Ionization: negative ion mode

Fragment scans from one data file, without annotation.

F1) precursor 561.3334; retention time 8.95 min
**intense [> 20 %]** 59.9974 115.1423 153.8859 283.2634 284.2679 357.4070 383.6966 387.3570 405.6652 436.5072 499.4854 509.3437 543.4777

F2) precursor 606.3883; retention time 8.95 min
**intense [> 20 %]** 83.0251
**moderate [5–20 %]** 88.9748 168.2024 175.9956 213.8844 248.0359 267.8452 270.9432 346.6946 430.2637 490.2501 514.5448 558.8036 596.8737

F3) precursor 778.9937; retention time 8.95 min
**intense [> 20 %]** 256.1324 283.2636 303.2333 497.6578 508.2968 508.3412 509.3427 517.3125 517.8127 526.2847 527.2861 674.0747
**moderate [5–20 %]** 56.8909 107.1348 269.7919 313.1573 462.8564 472.9251 581.1516 735.4628

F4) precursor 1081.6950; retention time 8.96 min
**intense [> 20 %]** 283.2642 508.3401
**moderate [5–20 %]** 558.3323
**faint [≤ 5 %]** 213.9876 294.6888 307.8455 366.1575 408.3786 449.2813 745.2574 990.6126

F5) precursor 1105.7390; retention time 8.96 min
**intense [> 20 %]** 283.2643 508.3407
**moderate [5–20 %]** 224.0693 582.3755
**faint [≤ 5 %]** 59.0139

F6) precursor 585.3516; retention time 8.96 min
**intense [> 20 %]** 61.9884

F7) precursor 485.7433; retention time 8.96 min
**intense [> 20 %]** 224.0620 315.2541
**moderate [5–20 %]** 96.9602 187.1342 297.2444 351.1647 467.3728
**faint [≤ 5 %]** 53.9322 279.2339

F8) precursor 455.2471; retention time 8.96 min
**intense [> 20 %]** 455.2476
**moderate [5–20 %]** 96.9602
**faint [≤ 5 %]** 50.5836 339.2539

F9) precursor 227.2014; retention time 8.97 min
**intense [> 20 %]** 227.2017

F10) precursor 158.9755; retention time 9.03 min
**intense [> 20 %]** 100.9336
**moderate [5–20 %]** 158.9757

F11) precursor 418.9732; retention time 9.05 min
**intense [> 20 %]** 168.9895 218.9863 375.3271 401.3069 418.9736
**moderate [5–20 %]** 118.9928 268.9839 283.2641 357.3168

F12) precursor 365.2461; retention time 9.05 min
**intense [> 20 %]** 61.9884 96.9603 203.1894

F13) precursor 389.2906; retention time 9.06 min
**intense [> 20 %]** 59.0139
**moderate [5–20 %]** 65.0328

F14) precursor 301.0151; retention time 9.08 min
**intense [> 20 %]** 78.9591
**moderate [5–20 %]** 301.0179
**faint [≤ 5 %]** 284.9922

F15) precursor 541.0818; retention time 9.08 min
**intense [> 20 %]** 78.9592 96.9697 223.0289 226.9967 301.0156
**moderate [5–20 %]** 91.0221 165.0407 170.9885 245.0073 375.0349
**faint [≤ 5 %]** 53.0837 92.1213 228.2485 485.4839 509.8430

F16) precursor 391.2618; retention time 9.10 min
**intense [> 20 %]** 56.0743 56.9796 59.0139 68.9942 118.8808 121.9163 127.8432 129.1588 135.8497 195.0663 295.1170 347.2963

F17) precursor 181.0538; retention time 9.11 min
**intense [> 20 %]** 96.9602 181.0541

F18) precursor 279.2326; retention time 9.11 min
**intense [> 20 %]** 279.2331

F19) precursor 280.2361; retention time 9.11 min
**intense [> 20 %]** 54.0952 102.8391 103.5329 104.4323 105.2584 138.6601

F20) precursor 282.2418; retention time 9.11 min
**intense [> 20 %]** 282.2421
**faint [≤ 5 %]** 81.9535 82.0334 104.0549 108.8496 115.1173 127.9102 241.0327 259.2418

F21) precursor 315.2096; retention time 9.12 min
**intense [> 20 %]** 253.8041 270.9495 287.0955 297.2441 310.7078 313.2386
**moderate [5–20 %]** 119.9883

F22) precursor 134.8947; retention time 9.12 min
**intense [> 20 %]** 134.8947
**faint [≤ 5 %]** 117.9191

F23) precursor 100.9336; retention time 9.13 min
**intense [> 20 %]** 100.9336
**faint [≤ 5 %]** 99.9258

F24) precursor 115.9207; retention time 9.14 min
**intense [> 20 %]** 115.9207
**faint [≤ 5 %]** 99.9258

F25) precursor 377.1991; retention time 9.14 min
**intense [> 20 %]** 96.9602 377.2010
**moderate [5–20 %]** 78.9592 279.2321 297.2438

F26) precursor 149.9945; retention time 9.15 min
**intense [> 20 %]** 106.0048 149.9946
**moderate [5–20 %]** 121.9997

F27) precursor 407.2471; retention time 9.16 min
**intense [> 20 %]** 407.2474
**moderate [5–20 %]** 363.3268
**faint [≤ 5 %]** 96.9600 184.9732 268.1638 345.3159 366.9815 386.9877 389.2546 389.3065

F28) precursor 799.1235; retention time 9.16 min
**intense [> 20 %]** 85.0763 103.9308 147.0806 154.8166 273.9914 299.0269 303.2328 304.2362 343.3191 660.7055 716.5309 722.8340 751.5471

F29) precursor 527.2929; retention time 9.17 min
**intense [> 20 %]** 85.9308 269.0649 370.1886 391.3128 459.3286

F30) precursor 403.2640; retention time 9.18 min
**intense [> 20 %]** 403.2645
**faint [≤ 5 %]** 212.8043 359.3326

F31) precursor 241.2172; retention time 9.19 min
**intense [> 20 %]** 241.2174

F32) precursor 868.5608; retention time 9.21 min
**intense [> 20 %]** 281.2481 283.2446 283.2643 305.2478 327.2325 794.5671 818.5695
**moderate [5–20 %]** 56.9713 61.0112 81.8859 92.1069 111.1275 205.1023 239.1550 299.3627 511.9138 617.7624 791.6018

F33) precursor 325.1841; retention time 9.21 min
**intense [> 20 %]** 325.1845
**faint [≤ 5 %]** 183.0124

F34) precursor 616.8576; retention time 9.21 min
**intense [> 20 %]** 225.0698 238.0772 616.8568
**moderate [5–20 %]** 96.9601 224.0620

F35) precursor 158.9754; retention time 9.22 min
**intense [> 20 %]** 100.9336
**moderate [5–20 %]** 158.9757

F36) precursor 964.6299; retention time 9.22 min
**intense [> 20 %]** 181.0539
**moderate [5–20 %]** 83.9753 94.9308 96.9602 136.8658 157.9669 271.1491 273.0758 811.8574

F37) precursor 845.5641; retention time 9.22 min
**intense [> 20 %]** 61.9884
**moderate [5–20 %]** 305.2488 306.2521

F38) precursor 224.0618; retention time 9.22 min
**intense [> 20 %]** 224.0619
**moderate [5–20 %]** 96.9601

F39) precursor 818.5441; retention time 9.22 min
**intense [> 20 %]** 255.2329 279.2329 305.2485 768.5536
**moderate [5–20 %]** 168.0432 280.2359 281.2492 283.2432 283.2642 327.2328
**faint [≤ 5 %]** 224.0690 480.3103 744.5428

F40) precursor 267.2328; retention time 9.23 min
**intense [> 20 %]** 267.2331

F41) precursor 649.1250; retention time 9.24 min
**intense [> 20 %]** 191.9738 353.0213 649.1259
**moderate [5–20 %]** 61.9405 138.9382 186.9838 257.0133 259.2874 328.8344 342.4196 436.3188 465.2079 575.5186 595.7474

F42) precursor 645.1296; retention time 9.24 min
**intense [> 20 %]** 77.0751 86.0126 121.0705 238.0782 239.0969 294.1168 331.7036 374.8196

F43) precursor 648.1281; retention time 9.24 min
**intense [> 20 %]** 51.9018 59.9028 64.8996 191.9740 279.8216 353.0219 354.0293 359.4370 380.0327

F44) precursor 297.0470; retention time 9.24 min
**intense [> 20 %]** 297.0473
**moderate [5–20 %]** 149.0096 251.2380 264.9845 281.0159
**faint [≤ 5 %]** 51.0483 78.9859 83.1118 121.1530 183.0125 219.7895 223.0300 280.3024 282.9942

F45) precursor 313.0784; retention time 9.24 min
**intense [> 20 %]** 91.0221
**moderate [5–20 %]** 74.9908 297.0475

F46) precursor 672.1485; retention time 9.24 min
**intense [> 20 %]** 61.9883
**moderate [5–20 %]** 61.0331 203.0094 410.4176

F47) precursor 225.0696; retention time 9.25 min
**intense [> 20 %]** 225.0699
**faint [≤ 5 %]** 96.9602

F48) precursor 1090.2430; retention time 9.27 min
**intense [> 20 %]** 84.9849 241.0299 268.0081 305.2483 306.2520 333.8277 468.5154 606.4972 858.4257

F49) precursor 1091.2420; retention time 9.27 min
**intense [> 20 %]** 52.0388 61.0388 69.8945 71.0071 71.9885 77.0779 165.0786 171.9019 192.0157 256.7620 352.3821 607.4279 771.9001 865.0660 971.1419

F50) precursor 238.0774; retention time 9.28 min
**intense [> 20 %]** 96.9601 238.0776

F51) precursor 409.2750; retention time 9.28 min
**intense [> 20 %]** 391.3224 409.2772
**moderate [5–20 %]** 152.9961 163.1131 233.1553 347.3298 365.3426 389.2551
**faint [≤ 5 %]** 98.1210 173.8394 228.0856 347.3076
